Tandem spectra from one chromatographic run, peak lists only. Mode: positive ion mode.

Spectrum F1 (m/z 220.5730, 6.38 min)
strong (>30%): 105.0342 106.0357 139.0874 163.0769 171.0277 179.0038 205.0120 209.0623 218.0719

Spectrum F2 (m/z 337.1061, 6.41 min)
strong (>30%): 97.1009 111.1173 145.0991 193.1210 225.1763 236.9362 261.2253 277.1435 295.1865 335.2125 337.1086
medium (5-30%): 123.8405 151.1084 203.1406 235.1281 253.2261 291.1904 293.7878 313.9183 319.1982 324.1943

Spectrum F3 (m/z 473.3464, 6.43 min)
strong (>30%): 137.1322 141.1230 147.1201 153.0944 174.1068 177.1084 185.0952 239.1293 247.1982 279.8142 317.2027 351.1820 454.3372 456.3559 473.3478
medium (5-30%): 135.1143 165.0955 211.1488 273.1011 296.0823 300.7113 433.1845

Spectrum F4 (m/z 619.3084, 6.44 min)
strong (>30%): 499.3601 619.3080
medium (5-30%): 89.0580 97.1166 126.0962 133.1068 153.0894 175.0444 227.1285 265.0984 318.2159 387.2416 401.2178 417.2834 418.2260 468.9896 500.3587 536.3557 539.3520 540.3548 602.4158 617.2808

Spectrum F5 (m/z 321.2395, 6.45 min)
strong (>30%): 221.1140 221.2233 263.2309 307.6871 309.7094 321.2409
medium (5-30%): 123.1137 163.0786 175.2049 192.1415 192.8586 205.1288 232.7413 239.2030 260.0988 265.1826 281.2458 282.3270 297.0681 319.1989 319.2310 319.3020

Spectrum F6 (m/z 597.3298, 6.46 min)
strong (>30%): 517.3707 518.3749
medium (5-30%): 119.0473 140.0646 145.0752 151.1108 169.0938 202.1304 209.1134 216.1230 221.1435 235.1678 290.1770 291.2413 303.2329 399.1896 407.2812 435.1435 439.3544 579.4268 595.3262 595.3780

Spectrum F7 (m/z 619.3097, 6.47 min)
strong (>30%): 617.3657 619.3095
medium (5-30%): 99.0460 102.0681 117.0914 177.1110 186.0999 227.1885 234.1233 238.1710 291.1633 301.1905 353.1927 387.2299 423.8880 427.2672 455.3228 475.3612 497.3683 585.4075 604.1248 617.5031

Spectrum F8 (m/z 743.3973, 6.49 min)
strong (>30%): 483.3685 649.4492
medium (5-30%): 125.0960 131.0687 210.1215 281.2557 342.1873 367.2730 389.1568 447.1893 455.6960 481.3044 484.3721 484.4146 504.2815 566.0458 595.2644 644.4902 645.5724 649.5385 721.4605 741.4738

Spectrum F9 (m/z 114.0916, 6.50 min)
strong (>30%): 114.0904
medium (5-30%): 98.0218

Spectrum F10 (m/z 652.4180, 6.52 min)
strong (>30%): 184.0733 652.4156
medium (5-30%): 107.9961 123.0431 127.0802 163.0810 209.1227 227.1793 312.1420 343.8367 363.2495 414.1823 423.2004 441.2271 505.3578 541.3438 545.2964 631.5419 635.4096 649.4536 650.3464 650.4443

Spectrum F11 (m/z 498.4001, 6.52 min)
strong (>30%): 81.0687 85.1021 89.0626 155.0856 177.1117 179.1235 219.2054 221.1404 263.2017 277.0407 284.1837 287.2584 289.1652 327.2042 337.2700 443.0036 447.3027 481.3765 482.3712 483.3279 492.2472 498.4060

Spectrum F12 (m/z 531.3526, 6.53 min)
strong (>30%): 95.0859 112.0833 127.1071 155.0980 171.0993 189.1140 194.1084 201.1507 219.1671 245.1381 343.2511 353.2672 369.2310 370.2355 371.2426 414.2188 499.3250 513.3359 514.3351 522.2689 529.3143
medium (5-30%): 385.1318

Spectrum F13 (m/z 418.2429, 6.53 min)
strong (>30%): 89.0720 114.1022 123.0034 141.0190 147.1103 159.0306 159.1196 167.0243 169.0136 187.0191 197.1307 201.1507 249.0047 271.0788 272.0899 272.2473 327.1359 367.2806 370.6983 376.2535 401.2254 416.3029

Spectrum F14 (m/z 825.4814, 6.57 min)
strong (>30%): 145.0536 189.1113 227.1338 233.1570 245.1405 268.2083 284.3262 313.2773 399.3246 432.2123 443.2004 501.3762 502.3727 503.2375 637.3857 656.1876 669.4019 670.3178 809.4523 822.4504 822.5204 823.4540

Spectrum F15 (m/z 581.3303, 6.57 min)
strong (>30%): 581.3348
medium (5-30%): 133.0838 169.1119 171.1214 190.1132 191.1095 211.0966 211.1428 213.1697 227.1375 258.1404 299.2546 309.1674 385.2217 393.2235 394.2363 423.2619 437.2253 445.7444 525.2855 564.2736 579.4040

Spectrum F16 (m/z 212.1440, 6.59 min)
strong (>30%): 170.1062 212.1451
medium (5-30%): 128.1156 149.0627 152.0213 171.1006 182.0945 187.9786 195.1162

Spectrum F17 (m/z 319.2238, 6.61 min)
strong (>30%): 319.2220
medium (5-30%): 109.0627 135.1165 200.2158 211.0591 227.2034 265.2563 276.1482 283.2716 296.1881 297.6919 299.1927 304.2861 306.6696 317.2485

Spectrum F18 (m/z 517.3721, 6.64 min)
strong (>30%): 111.0816 123.0805 125.0979 140.0715 189.0893 191.1011 225.1522 227.1272 242.8724 245.1397 246.1357 261.2154 311.2574 335.2030 393.2040 397.2414 427.7435 443.3518 444.2176 481.3491 494.7907 503.2995

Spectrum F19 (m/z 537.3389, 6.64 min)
strong (>30%): 85.0672 99.1171 135.0864 177.1123 187.1534 189.1139 195.1039 213.0418 223.0690 229.1250 245.1359 246.1518 291.1935 348.7233 386.2287 465.0753 470.1392 504.7679 521.3559 535.3233 535.3665 537.3386

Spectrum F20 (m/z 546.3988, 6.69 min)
strong (>30%): 107.0871 109.1001 117.0387 209.1199 221.1393 247.2062 253.1881 289.1856 321.1269 327.1792 377.1990 390.3500 527.3653 529.3586 546.4011
medium (5-30%): 231.1216 233.1175 369.1843 385.1788 467.3180 481.3264 517.4149

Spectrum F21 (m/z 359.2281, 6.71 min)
strong (>30%): 91.0530 105.0357 107.0892 155.1452 159.0095 163.0761 186.0322 195.1014 207.1783 245.2299 281.2859 287.1609 298.2446 317.1815 319.2311 321.2839 334.3160 341.2285 359.2248
medium (5-30%): 281.2492 295.2209 301.1458

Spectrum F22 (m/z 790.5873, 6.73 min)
strong (>30%): 223.1914 227.1309 773.6332 790.5924
medium (5-30%): 133.0839 134.0951 159.0799 163.1094 165.1213 223.1410 251.1714 253.1665 269.1212 296.2263 423.2873 450.2138 459.3496 479.2970 563.3307 677.3838 773.5724 788.4503

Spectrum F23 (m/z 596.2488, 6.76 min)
strong (>30%): 149.0598 163.0751 194.0913 221.1154 341.1062
medium (5-30%): 99.0798 105.0325 131.0849 139.0737 149.0807 150.0663 161.0971 177.1286 209.1260 213.1498 231.1069 282.2172 301.1565 315.2057 352.2710 400.1360 419.3535

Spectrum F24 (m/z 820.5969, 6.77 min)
strong (>30%): 133.0869 820.5949
medium (5-30%): 91.0663 151.0743 161.1223 169.2009 183.0858 184.1040 195.1070 209.1115 213.1496 219.1199 221.1369 254.1414 479.3314 496.3185 519.7332 521.4023 523.3424 545.3483 773.5551 809.1139

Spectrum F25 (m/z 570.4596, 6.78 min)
strong (>30%): 133.0858 553.4292 570.4639
medium (5-30%): 134.0926 135.1213 167.1094 173.1220 187.0613 189.1060 241.1410 245.2269 296.1645 301.1666 360.3158 492.1509 511.3917 523.2288 526.3209 527.1239 538.3239 548.5237 554.4260

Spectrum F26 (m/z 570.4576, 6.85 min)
strong (>30%): 133.0836 177.1142 266.1676 553.4325 570.4537
medium (5-30%): 88.9707 89.0607 95.8726 201.1254 209.1084 214.1984 255.2197 272.2539 283.1693 284.1972 293.2141 398.2249 495.3396 545.1434 547.3503 554.4247 554.7703

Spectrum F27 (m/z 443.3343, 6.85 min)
strong (>30%): 443.3346
medium (5-30%): 103.0484 133.0884 147.1200 187.1508 199.1483 212.1464 216.1084 221.1168 221.1523 228.1302 271.2138 316.1659 328.1903 347.2180 353.2374 385.1826 396.1449 426.3430 432.2123 435.2885 435.8403

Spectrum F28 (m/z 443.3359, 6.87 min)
strong (>30%): 443.3366
medium (5-30%): 145.1039 151.1475 155.1501 165.0877 202.1077 203.1859 209.1573 210.1186 217.1969 234.1111 237.1719 254.1411 298.2513 307.1677 308.2069 312.1316 315.1982 335.2033 423.3723 437.2692 441.8288

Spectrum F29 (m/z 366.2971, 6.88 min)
strong (>30%): 98.9866 149.1015 177.0940 185.1384 192.1801 198.9548 199.1147 245.0648 250.2266 251.2087 261.2639 280.1333 281.7761 282.3136 301.2112 309.2722 323.9939 335.1852 337.9240 344.1281 350.3069 364.1709

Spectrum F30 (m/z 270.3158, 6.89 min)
strong (>30%): 270.3177
medium (5-30%): 81.0688 95.0821 95.0956 97.0990 109.1043 111.0775 119.0843 119.9209 124.1195 125.1292 137.1345 147.1201 151.1084 162.1356 169.1223 193.1570 195.1375 213.0799 219.2085 253.2159 254.2205

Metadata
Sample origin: Homo sapiens
Acquired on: maXis
Study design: Skin swabs from a single volunteer were collected at psoriasis lesions and at nearby healthy skin to compare skin metabolites. The design is a pilot observational comparison of lesional versus healthy skin, with blanks and empty swabs.
Clinical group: healthy
Method: C18 reverse phase, ESI positive, maXis
Extract: ethanol-water (1:1)
Material: skin swab
Data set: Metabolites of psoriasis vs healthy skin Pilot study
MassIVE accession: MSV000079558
